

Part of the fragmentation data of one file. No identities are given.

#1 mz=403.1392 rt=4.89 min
124.849 [13], 165.800 [12], 269.081 [97], 283.096 [19], 299.093 [75],
311.093 [67], 314.114 [100], 326.113 [17], 340.179 [13]

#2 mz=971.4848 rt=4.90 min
71.013 [51], 73.028 [22], 85.028 [50], 101.023 [100], 113.023 [21],
131.034 [43], 225.031 [22], 356.212 [22], 473.888 [23]

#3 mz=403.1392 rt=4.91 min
51.034 [17], 121.028 [100], 140.881 [22], 269.082 [89], 271.097 [37],
283.097 [30], 299.091 [40]

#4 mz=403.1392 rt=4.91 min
80.963 [14], 105.920 [14], 269.082 [88], 283.099 [21], 299.092 [72],
311.092 [90], 314.115 [100], 326.116 [18], 329.141 [16]

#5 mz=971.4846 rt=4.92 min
169.094 [75], 206.072 [89], 218.932 [78], 265.111 [100], 539.910 [95]

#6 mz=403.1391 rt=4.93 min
304.278 [31], 311.091 [18], 314.116 [100], 326.115 [63], 329.139 [44],
358.103 [13], 373.128 [72], 385.127 [13]

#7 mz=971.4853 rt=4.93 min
170.052 [85], 172.016 [96], 295.322 [85], 328.184 [89], 393.664 [83],
498.099 [100], 589.147 [79]

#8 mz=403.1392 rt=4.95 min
216.200 [75], 216.224 [13], 311.093 [43], 314.117 [88], 326.115 [81],
329.138 [28], 358.108 [22], 373.128 [100], 385.129 [15]

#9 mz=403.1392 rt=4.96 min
67.053 [12], 82.911 [15], 145.028 [13], 269.080 [73], 283.095 [18],
299.092 [24], 311.092 [91], 314.115 [100]

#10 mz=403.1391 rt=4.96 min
66.081 [11], 83.083 [10], 216.211 [63], 311.092 [59], 314.116 [72],
326.116 [69], 329.141 [38], 358.105 [24], 373.129 [100], 385.130 [12]

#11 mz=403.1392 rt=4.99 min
83.031 [9], 111.863 [10], 216.187 [19], 216.213 [49], 298.814 [10],
299.091 [12], 304.293 [15], 311.090 [19], 314.116 [76], 326.117 [75],
326.160 [10], 329.138 [24], 329.408 [11], 358.105 [14], 359.373 [11],
373.128 [100], 400.143 [10]

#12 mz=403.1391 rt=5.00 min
157.982 [10], 269.081 [44], 283.096 [13], 299.092 [67], 311.091 [53],
314.116 [100]

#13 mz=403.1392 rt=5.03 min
98.037 [14], 205.197 [15], 269.081 [28], 299.091 [31], 311.092 [23],
314.115 [100]

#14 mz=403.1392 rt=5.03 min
98.980 [19], 106.889 [20], 119.939 [20], 121.028 [84], 266.056 [29],
269.081 [100], 283.098 [48], 299.091 [77], 398.941 [19]

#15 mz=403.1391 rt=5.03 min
52.046 [13], 55.950 [15], 160.962 [12], 216.208 [69], 304.293 [17],
311.091 [18], 314.115 [88], 326.115 [72], 329.139 [16], 373.128 [100]

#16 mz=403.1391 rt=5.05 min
86.123 [17], 121.028 [33], 147.044 [24], 213.928 [15], 269.081 [100],
269.112 [21], 271.096 [17], 283.098 [61], 299.092 [71]

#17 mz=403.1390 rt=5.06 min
216.206 [78], 311.092 [24], 314.116 [58], 326.114 [51], 329.140 [27],
370.106 [11], 373.128 [100]

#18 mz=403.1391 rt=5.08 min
99.037 [14], 214.889 [17], 216.200 [100], 299.091 [18], 310.811 [14],
311.090 [28], 314.116 [82], 326.118 [60], 329.095 [15], 329.141 [23],
373.129 [94]

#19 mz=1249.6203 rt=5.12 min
87.007 [46], 97.028 [26], 101.023 [100], 455.351 [53], 847.061 [11],
928.075 [17], 948.373 [12], 1013.703 [14], 1149.699 [12]

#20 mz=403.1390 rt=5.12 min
59.947 [14], 69.957 [13], 216.201 [95], 311.092 [18], 314.116 [81],
321.744 [15], 326.116 [53], 329.140 [31], 358.106 [23], 359.726 [13],
373.128 [100], 387.117 [16]

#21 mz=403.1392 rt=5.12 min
184.035 [17], 202.169 [17], 207.968 [17], 269.082 [85], 299.092 [37],
311.092 [89], 314.115 [100]

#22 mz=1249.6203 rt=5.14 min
97.028 [3], 101.023 [23], 125.023 [6], 143.034 [5], 161.044 [5],
163.060 [4], 205.070 [4], 221.066 [4], 455.352 [4], 733.453 [100]

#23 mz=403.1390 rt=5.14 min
62.951 [13], 170.938 [15], 311.092 [16], 314.114 [83], 326.115 [79],
329.139 [15], 358.103 [22], 373.127 [100], 395.220 [13]

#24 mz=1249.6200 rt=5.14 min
97.028 [4], 101.023 [18], 125.023 [5], 131.034 [4], 455.352 [17],
569.382 [5], 587.393 [5], 733.452 [100]

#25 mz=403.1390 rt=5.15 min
78.044 [16], 78.943 [16], 269.081 [75], 282.315 [14], 299.090 [54],
311.092 [77], 314.115 [100], 390.863 [13]

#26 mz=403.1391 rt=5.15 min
121.028 [73], 182.802 [18], 269.082 [100], 271.096 [19], 283.096 [37],
298.126 [18], 299.093 [42]

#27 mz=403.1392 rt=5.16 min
314.115 [81], 326.116 [75], 329.140 [27], 373.129 [100], 383.167 [16]

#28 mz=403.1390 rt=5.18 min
59.013 [14], 121.028 [52], 269.082 [100], 281.082 [16], 283.095 [15],
299.091 [61], 311.091 [30]

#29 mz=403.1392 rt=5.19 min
139.828 [7], 216.187 [15], 216.214 [16], 311.091 [9], 314.115 [17],
324.747 [7], 326.117 [35], 329.140 [11], 343.072 [11], 373.128 [100],
385.129 [16]

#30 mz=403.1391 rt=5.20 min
158.120 [14], 269.081 [47], 299.090 [21], 311.092 [71], 313.064 [15],
314.115 [100], 326.115 [51], 329.139 [24], 358.103 [15], 373.127 [55]
